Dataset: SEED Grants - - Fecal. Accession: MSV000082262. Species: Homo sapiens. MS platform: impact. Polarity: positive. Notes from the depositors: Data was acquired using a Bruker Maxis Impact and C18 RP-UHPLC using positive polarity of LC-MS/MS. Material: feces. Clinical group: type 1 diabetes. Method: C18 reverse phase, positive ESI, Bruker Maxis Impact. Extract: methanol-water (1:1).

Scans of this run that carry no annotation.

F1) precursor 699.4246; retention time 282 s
intense: 369.1902 387.2004. moderate: 351.1791 353.2255 370.1936 388.2038 699.4243. faint: 247.0818 269.1026 287.1118 367.1743 367.2036 371.1954 389.2046.

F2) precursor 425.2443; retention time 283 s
intense: 423.2287 425.2448. moderate: 247.0842 351.1786 369.1903 387.1993 423.2817. faint: 181.0813 215.0175 229.0712 243.0864 263.0767 267.1235 269.1088 269.1293 273.0985 285.0960 325.1599 422.1696 422.2198 422.2543 423.3139.

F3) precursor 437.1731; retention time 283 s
intense: 435.1566. moderate: 435.2327 435.2654 437.1669. faint: 235.1314 377.1513.

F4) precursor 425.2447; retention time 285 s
intense: 423.2279 425.2449. moderate: 105.0324 247.0822 261.1008 263.0786 285.0986 422.2231 422.2538 423.3134. faint: 109.0999 119.0837 193.0905 221.1073 229.0741 229.1387 237.1011 245.0639 267.0904 269.1325 355.2576 387.1996.

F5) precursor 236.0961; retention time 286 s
intense: 105.0318 153.0195 171.0307 189.0416 209.0449 227.0565. moderate: 130.9981 149.0096 157.0171 163.0732 165.0195 167.0217 175.0248 183.0308 191.0585 197.0082 197.0442 201.0396 207.0511 215.0198 217.0727 233.0678.

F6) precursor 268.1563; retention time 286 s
intense: 105.0337 207.1317 215.0234 217.0724 227.0580 245.0671 248.1972 249.1426 263.0767 268.1572. moderate: 81.0682 98.9732 109.1006 149.0569 153.0226 170.0722 190.1207 197.0106 203.0570 209.0483 247.0834 250.1482.

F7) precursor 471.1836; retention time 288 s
intense: 227.0562 233.0754 245.0668 261.1056 263.0769 301.0919 319.1030 471.1837. moderate: 107.0478 188.0761 227.1269 245.1359 246.0705 259.0874 262.1105 264.0791 273.0949 281.0869 283.0812 291.1082 302.0964 357.1314.

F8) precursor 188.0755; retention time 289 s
intense: 107.0473. moderate: 79.0529 105.0435 108.0510 109.0211 121.0624 133.0622 147.0774 163.0058 170.0652 181.0154. faint: 84.9561 100.0144 104.9990 105.0692 123.0113 128.0584 141.0210 151.0060 165.0218 177.0209 186.2166.

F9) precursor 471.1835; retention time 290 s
intense: 227.0565 245.0666 261.1062 263.0767 301.0917 319.1015 471.1841. moderate: 107.0477 170.0654 188.0757 227.1252 233.0747 246.0697 259.0822 262.1098 264.0802 281.0866 283.0822 302.0948 320.1043 355.1195 357.1317.

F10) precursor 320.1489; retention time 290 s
intense: 107.0477 170.0655 179.0706 188.0754 249.0753 251.0912 267.0870. moderate: 133.0639 147.0786 197.0102 197.0788 215.0211 231.0667 233.0826 250.0786 253.0707 268.0911 269.1009. faint: 105.0311 108.0496 144.0326 285.0971.

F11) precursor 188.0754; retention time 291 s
intense: 107.0473. moderate: 105.0443 109.0209 121.0622 133.0636 141.0211 147.0789 163.0036 170.0653 181.0164. faint: 77.0380 79.0515 95.0482 98.9857 104.9977 105.0694 108.0505 144.9926 151.0038 164.0112 182.0209 188.0781.

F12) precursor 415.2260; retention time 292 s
intense: 97.0991 107.0829 125.0943 171.0990 189.1093 227.1241 415.2227. moderate: 81.0694 83.0848 107.0479 135.0787 153.0904 228.1310 245.0664 261.1053 263.0768 264.1070 285.0984 301.0922 397.2168 412.2350 413.2436.

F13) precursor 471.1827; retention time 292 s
intense: 227.0563 245.0664 261.1054 263.0765 301.0913 319.1014 429.2550 471.1822. moderate: 227.1231 233.0749 245.1336 246.0697 259.0822 262.1095 264.0796 281.0868 283.0827 302.0935 320.1019 469.2338 469.2666. faint: 189.1094.

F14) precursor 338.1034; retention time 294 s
intense: 109.0988 215.0205 245.0647 247.0784 285.0960 289.1283 318.2386 335.1766 336.1821 336.2489 338.1016. moderate: 93.0668 131.0836 159.1140 164.0690 197.0082 249.0787 263.0790 263.1160 267.0828 273.1094 277.0989.

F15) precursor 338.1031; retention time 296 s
intense: 105.0329 105.0679 150.1262 165.0924 179.0014 215.0202 229.0708 247.0827 263.0789 285.0950 318.2384 336.1823 336.2510 338.1050. moderate: 109.0647 125.0917 169.0838 197.0093 235.0815 245.0618 289.1281 290.2083.

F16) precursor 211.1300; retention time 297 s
intense: 105.0322 149.0579. moderate: 77.0381 83.0484 91.0523 93.0681 95.0472 105.0681. faint: 79.0543 81.0343 81.0686 84.9583 95.0845 119.0847 131.0839 133.0983 145.0187 147.1130 157.0986 183.0304 193.0363 199.0585.

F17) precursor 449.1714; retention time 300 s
intense: 449.1711. moderate: 333.0904 447.2273 447.2698. faint: 125.0930 133.0993 139.1083 154.1215 172.1307 189.1102 209.0762 227.1243 229.0660 233.0761 241.1395 245.1362 247.0816 259.1493 278.1711 334.0924 351.2082 407.2362.

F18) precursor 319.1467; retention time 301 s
intense: 319.1474. moderate: 97.0633 109.0642 117.0676 123.0789 149.0527 150.0625 151.0640 189.0422 191.0580 197.0091 197.1134 207.0539 213.0191 215.0182 217.0738 241.0732 245.0661 247.0838 261.0991 273.0948 317.1697.

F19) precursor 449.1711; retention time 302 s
intense: 333.0898 449.1714. moderate: 447.2295 447.2689. faint: 121.0986 125.0950 133.0629 139.1092 142.1567 189.1119 203.1246 227.1239 233.0736 241.1400 245.1353 259.1478 261.1024 278.1731 333.1630 334.0910 351.2085 446.2470.

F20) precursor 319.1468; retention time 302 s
intense: 319.1457. moderate: 197.1117 215.0204 247.0811 261.1013 317.1678. faint: 105.0313 107.0811 149.0124 149.0572 150.0621 178.9948 191.0556 197.0122 201.0838 213.0451 217.0747 227.0556 241.0784 243.0956 259.1246 303.2391.

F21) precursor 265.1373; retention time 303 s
intense: 81.0681 95.0843 105.0673 133.0995 144.9886 159.0260 163.0000 178.9975 181.0491 197.0110 203.0544 215.0184 215.0605 227.0556 229.0711 235.0849 243.0488 245.0680 247.0795 249.1424 263.0725 265.1365.

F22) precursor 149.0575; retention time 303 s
intense: 95.0471 105.0334. moderate: 77.0378 149.0606.

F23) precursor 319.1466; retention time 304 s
intense: 319.1472. moderate: 197.1126 215.0194. faint: 93.0678 109.0994 131.0842 147.1146 149.0555 150.0612 159.1127 197.0101 211.0614 217.0720 243.0878 245.0673 247.0798 261.1016 263.0742 273.1020 287.1117 317.1621 317.2094.

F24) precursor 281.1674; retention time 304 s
intense: 210.1830 211.0730 281.1697. moderate: 79.0542 81.0679 93.0687 95.0815 105.0323 105.0679 107.0845 109.1008 121.0991 131.0844 133.0635 140.1051 143.0882 185.0445 199.0721 212.0771 213.0897 219.0580 265.1357.

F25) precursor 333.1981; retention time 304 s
intense: 105.0322 121.0260 149.0573 165.0514 333.1999. moderate: 79.0515 81.0683 123.0793 150.0630 151.1086 166.0539 197.0063 199.0613 215.0157 217.0672 331.1910. faint: 93.0658 95.0829 121.0994 133.0979 273.1036 331.1397.

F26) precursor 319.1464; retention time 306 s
intense: 197.1122 319.1474. moderate: 105.0330 149.0576 197.0082 215.0191 261.1035 305.2522. faint: 81.0697 98.9726 137.0949 160.9911 178.9982 186.0850 187.0677 213.0406 227.0573 237.1001 247.0816 267.0859 303.2385 317.2139.

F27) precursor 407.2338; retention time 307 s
intense: 405.2168 407.2341. moderate: 105.0326 121.0259 243.0558 245.0687 263.0768. faint: 114.0637 139.1077 159.1119 163.0255 193.1240 221.0900 237.1003 247.0850 259.0812 277.0951 281.0895 333.1984 351.1776 369.1834 387.2029.

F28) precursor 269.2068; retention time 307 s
intense: 215.0196 237.0971 249.1433 267.1519. moderate: 81.0674 91.0529 93.0691 95.0821 105.0346 105.0681 107.0478 107.0837 119.0813 135.1161 149.0579 160.9880 178.9981 197.0089 219.0896 235.0816 247.0846 248.1193.

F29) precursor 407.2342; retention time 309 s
intense: 405.2188 407.2346. moderate: 237.0979 367.1704 387.2042. faint: 81.0690 105.0334 107.0838 109.0991 114.0633 133.1008 145.0975 151.1109 215.0199 245.0672 247.0797 259.0801 263.0788 301.0928 349.1590 351.1729 369.1854.

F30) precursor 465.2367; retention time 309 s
intense: 245.0737 355.2577 463.1929 463.2246 463.2585 465.2378. moderate: 149.0573 233.0760 249.1084 261.1043 277.0655 356.2627 373.2655 403.2028 462.2744 462.3115 463.1472. faint: 128.1404 289.1318 351.2010 367.1803 381.0831.
